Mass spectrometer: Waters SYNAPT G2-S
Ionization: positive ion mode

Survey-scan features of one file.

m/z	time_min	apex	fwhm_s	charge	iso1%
251.9843	1.19	1.2e3	17	-	-
135.0034	1.19	1.0e3	20	-	-
263.0089	1.19	7.8e2	13	-	-
207.9820	1.19	6.9e2	17	-	-
126.9481	1.19	6.3e2	44	-	-
169.9665	1.19	3.9e2	28	-	-
300.9963	1.24	1.2e3	20	-	-
307.5870	1.24	1.0e3	17	-	-
284.0802	1.24	7.3e2	25	-	-
135.0169	1.24	5.7e2	17	-	-
223.0689	1.32	1.3e3	13	-	-
387.0697	1.32	4.2e2	17	-	-
211.9436	1.38	7.9e2	32	-	-
412.0156	1.38	3.8e2	21	-	-
247.0493	1.46	2.0e3	15	-	-
209.9279	1.46	2.0e3	52	1	16
117.9352	1.46	1.9e3	52	-	-
161.9614	1.46	1.9e3	15	-	-
203.0233	1.46	1.9e3	15	-	-
131.9507	1.46	1.6e3	20	-	-
203.9723	1.46	1.5e3	20	-	-
143.9508	1.46	1.5e3	20	-	-
235.9438	1.46	1.4e3	15	-	-
143.0020	1.46	1.3e3	28	-	-
113.9761	1.46	1.2e3	23	-	-
253.9538	1.46	1.1e3	20	-	-
124.9916	1.46	1.1e3	15	-	-
114.9474	1.46	6.1e2	20	-	-
141.9714	1.46	5.7e2	25	-	-
155.9735	1.46	5.7e2	52	-	-
114.9657	1.46	5.4e2	40	-	-
220.0038	1.46	5.1e2	33	-	-
140.9872	1.46	3.9e2	40	-	-
182.0578	1.46	3.7e2	36	-	-
145.9661	1.46	3.3e2	17	-	-
163.1149	1.46	2.8e2	32	-	-
120.0198	1.52	1.7e3	20	-	-
411.0811	1.52	1.7e3	12	-	-
176.0379	1.52	1.2e3	17	-	-
159.0653	1.52	9.2e2	15	-	-
